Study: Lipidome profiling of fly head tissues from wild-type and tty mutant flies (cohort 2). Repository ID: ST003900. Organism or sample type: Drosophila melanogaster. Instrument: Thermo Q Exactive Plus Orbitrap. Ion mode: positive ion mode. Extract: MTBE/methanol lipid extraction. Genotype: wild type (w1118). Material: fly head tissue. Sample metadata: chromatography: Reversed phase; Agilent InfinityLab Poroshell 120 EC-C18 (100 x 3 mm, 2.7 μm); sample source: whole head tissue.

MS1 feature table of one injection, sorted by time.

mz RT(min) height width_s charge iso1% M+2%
533.486 13.72 2.0e5 9 - - -
635.463 13.72 1.6e5 8 - - -
680.377 13.72 1.5e5 7 - - -
861.703 13.72 1.5e5 11 - - -
574.451 13.72 1.4e5 6 - - -
784.076 13.72 1.4e5 7 - - -
835.377 13.73 2.9e5 11 - - -
547.433 13.73 2.0e5 20 - - -
608.515 13.73 1.5e5 10 - - -
507.401 13.73 1.5e5 5 - - -
777.326 13.74 4.5e5 12 - - -
756.493 13.74 2.5e5 12 1 59 -
820.660 13.74 2.4e5 9 - - -
549.528 13.74 1.4e5 4 - - -
551.407 13.75 6.2e5 9 - - -
714.542 13.75 5.3e5 10 - - -
577.518 13.75 5.1e5 9 - - -
1074.895 13.75 4.8e5 8 1 47 -
764.596 13.75 3.4e5 10 - - -
1098.959 13.75 1.7e5 8 1 105 -
1049.882 13.75 1.2e5 7 - - -
548.518 13.75 1.2e5 6 - - -
724.524 13.75 4.9e5 9 1 45 -
521.512 13.75 2.7e5 12 - - -
772.076 13.75 1.9e5 10 - - -
572.488 13.75 1.6e5 9 - - -
562.508 13.75 1.2e5 6 - - -
778.534 13.75 1.2e5 5 - - -
643.451 13.76 1.8e5 6 - - -
563.522 13.76 1.6e5 5 - - -
484.435 13.76 1.3e5 8 - - -
834.373 13.77 9.5e5 11 - - -
568.493 13.77 7.2e5 12 1 41 -
819.374 13.77 5.9e5 10 1 33 -
819.657 13.77 4.8e5 11 - - -
806.645 13.77 3.2e5 9 - - -
578.498 13.77 1.8e5 5 - - -
580.566 13.77 1.6e5 12 - - -
584.524 13.78 7.0e5 9 1 44 -
1073.891 13.78 6.3e5 7 - - -
